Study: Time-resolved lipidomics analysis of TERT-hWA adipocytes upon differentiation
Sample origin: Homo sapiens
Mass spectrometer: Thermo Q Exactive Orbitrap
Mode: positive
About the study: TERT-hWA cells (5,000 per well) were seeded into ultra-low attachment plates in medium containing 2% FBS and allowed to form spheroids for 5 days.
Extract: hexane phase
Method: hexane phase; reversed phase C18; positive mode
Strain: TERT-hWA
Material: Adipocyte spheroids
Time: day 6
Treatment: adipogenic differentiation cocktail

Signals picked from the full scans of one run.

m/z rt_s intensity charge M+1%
341.1943 1817 4.1e4 - -
339.1419 1819 5.8e4 - -
295.1157 1819 5.0e4 - -
281.2109 1819 5.0e4 - -
290.1603 1819 4.8e4 - -
400.2336 1822 7.3e4 - -
327.1785 1822 6.0e4 - -
702.5370 1822 5.4e4 - -
352.2340 1822 4.5e4 - -
338.3420 1825 4.9e4 - -
305.1723 1825 4.6e4 - -
251.1270 1830 9.8e4 - -
357.9194 1830 7.4e4 - -
570.4586 1833 2.5e5 - -
311.2563 1833 8.9e4 - -
309.1678 1833 5.8e4 - -
751.5628 1833 5.8e4 - -
325.2925 1833 5.0e4 - -
385.1834 1833 4.9e4 - -
536.8606 1833 4.5e4 - -
325.1993 1835 6.2e4 - -
470.8127 1838 8.4e4 - -
524.8347 1838 7.1e4 - -
286.2017 1838 5.0e4 - -
555.1778 1838 4.5e4 - -
425.9070 1841 7.1e4 - -
326.3421 1841 5.1e4 - -
432.2814 1841 4.9e4 - -
272.2225 1841 4.8e4 - -
284.2223 1841 4.5e4 - -
369.2977 1841 4.5e4 - -
738.8260 1841 4.2e4 - -
666.6883 1841 4.0e4 - -
495.8346 1843 8.1e4 - -
268.1993 1843 5.7e4 - -
267.2687 1843 5.4e4 - -
330.2643 1843 3.9e4 - -
555.4665 1846 7.3e4 - -
317.1362 1846 5.0e4 - -
316.2122 1846 4.9e4 - -
415.3168 1846 4.9e4 - -
279.1945 1846 4.2e4 - -
469.3936 1849 8.5e4 - -
325.1628 1849 6.7e4 - -
288.1808 1849 6.5e4 - -
434.7808 1849 6.5e4 - -
285.1692 1849 3.8e4 - -
306.9435 1851 9.9e4 - -
377.3268 1851 6.8e4 - -
311.2201 1851 4.7e4 - -
258.1705 1851 4.4e4 - -
614.4846 1854 1.7e5 - -
462.1473 1854 1.1e5 - -
283.1520 1854 9.7e4 - -
308.9406 1854 9.1e4 - -
562.5207 1854 7.1e4 - -
493.8946 1854 6.0e4 - -
592.8216 1854 5.2e4 - -
736.5439 1854 4.4e4 - -
279.1435 1854 4.2e4 - -
606.7879 1857 5.5e4 - -
773.2756 1857 5.3e4 - -
274.8817 1859 1.2e5 - -
485.3599 1859 5.2e4 - -
410.9403 1859 5.1e4 - -
406.7859 1859 5.0e4 - -
356.3891 1859 4.7e4 - -
345.8979 1859 4.6e4 - -
402.3583 1862 5.0e4 - -
384.2082 1865 1.1e5 - -
267.1577 1865 1.1e5 - -
283.1756 1865 6.0e4 - -
371.8851 1865 5.9e4 - -
309.1314 1865 5.0e4 - -
293.1364 1865 4.7e4 - -
556.4428 1867 1.9e5 - -
414.3135 1867 1.7e5 - -
439.3830 1867 1.4e5 - -
470.3337 1867 5.3e4 - -
368.2648 1867 5.2e4 - -
257.1751 1867 5.1e4 - -
429.3196 1867 4.1e4 - -
398.8880 1870 1.7e5 - -
269.1745 1870 9.5e4 - -
385.1835 1870 5.4e4 - -
365.9194 1873 7.6e4 - -
536.8037 1873 7.2e4 - -
368.4255 1873 4.7e4 - -
286.2745 1873 4.2e4 - -
311.2948 1873 4.1e4 - -
563.8223 1875 6.8e4 - -
752.7918 1875 4.5e4 - -
497.3980 1878 7.5e4 - -
281.1365 1878 5.6e4 - -
832.2423 1878 5.4e4 - -
317.1361 1878 5.2e4 - -
585.3765 1878 5.0e4 - -
466.8757 1881 1.5e5 - -
385.7758 1881 6.2e4 - -
261.1313 1881 5.7e4 - -
386.9189 1881 5.3e4 - -
498.4010 1881 5.2e4 - -
374.3268 1881 4.2e4 - -
419.3520 1881 3.9e4 - -
415.2731 1883 1.2e5 - -
439.8725 1883 6.9e4 - -
295.2121 1883 6.9e4 - -
283.1156 1883 6.1e4 - -
320.2437 1883 5.1e4 - -
332.3315 1883 4.9e4 - -
561.8823 1883 4.6e4 - -
545.8944 1883 4.0e4 - -
301.9007 1886 1.2e5 - -
305.2455 1886 5.7e4 - -
267.2686 1886 4.7e4 - -
327.1418 1889 7.9e4 - -
295.1518 1889 6.6e4 - -
477.9060 1889 5.4e4 - -
281.2107 1889 4.9e4 - -
385.2354 1891 7.9e4 - -
287.1473 1891 5.2e4 - -
594.6028 1891 5.0e4 - -
258.1705 1891 4.8e4 - -
415.3167 1891 4.5e4 - -
442.3030 1894 9.1e4 - -
453.3986 1894 7.8e4 - -
352.9832 1894 7.2e4 - -
415.8780 1894 5.1e4 - -
464.2930 1894 4.6e4 - -
291.1570 1894 4.4e4 - -
338.2324 1897 8.2e4 - -
356.3891 1897 4.8e4 - -
284.2222 1897 4.7e4 - -
299.1470 1899 1.3e5 - -
571.4617 1899 9.2e4 - -
260.1941 1899 8.8e4 - -
896.7984 1899 6.2e4 - -
414.1838 1899 5.2e4 - -
483.8655 1899 4.6e4 - -
363.2314 1899 4.1e4 - -
546.8322 1902 1.8e5 - -
251.1628 1902 1.0e5 - -
339.1418 1902 5.9e4 - -
748.8546 1902 4.7e4 - -
277.2157 1902 4.6e4 - -
369.2974 1902 4.0e4 - -
311.1470 1905 8.8e4 - -
293.1969 1907 1.4e5 - -
320.3163 1907 6.8e4 - -
365.9193 1907 5.7e4 - -
422.2904 1907 5.3e4 - -
361.8564 1907 5.0e4 - -
507.8602 1907 5.0e4 - -
483.4095 1910 1.3e5 - -
349.0604 1910 1.2e5 - -
332.0059 1910 8.2e4 - -
631.8099 1910 5.6e4 - -
304.3002 1910 5.6e4 - -
349.2373 1910 5.3e4 - -
310.2006 1910 5.2e4 - -
384.3474 1910 5.1e4 - -
363.3108 1910 5.1e4 - -
255.2322 1913 1.6e5 - -
425.2154 1913 1.3e5 - -
255.1208 1913 6.6e4 - -
252.1810 1913 6.4e4 - -
497.8316 1913 4.9e4 - -
309.1314 1913 4.6e4 - -
385.1544 1915 6.8e4 - -
325.1992 1915 6.3e4 - -
290.1603 1915 5.6e4 - -
332.3315 1915 5.5e4 - -
699.7968 1915 4.7e4 - -
584.4741 1918 1.3e5 - -
682.8072 1918 1.1e5 - -
481.2849 1918 1.0e5 - -
277.1782 1918 5.6e4 - -
485.3597 1918 5.4e4 - -
297.1689 1918 5.2e4 - -
389.3464 1918 5.2e4 - -
293.1364 1918 4.3e4 - -
261.1101 1921 1.4e5 - -
644.4954 1921 8.0e4 - -
429.2617 1921 7.6e4 - -
353.2668 1921 4.2e4 - -
269.2099 1923 1.5e5 - -
568.3256 1923 5.7e4 - -
702.5377 1923 5.1e4 - -
311.1843 1923 5.1e4 - -
336.2023 1923 5.0e4 - -
773.2764 1923 4.9e4 - -
336.1290 1926 1.9e5 - -
420.9688 1926 7.7e4 - -
498.4009 1926 5.7e4 - -
538.1454 1926 4.9e4 - -
256.0797 1926 4.8e4 - -
281.1733 1929 1.5e5 - -
267.1207 1929 1.0e5 - -
455.3140 1929 8.1e4 - -
394.3015 1929 7.8e4 - -
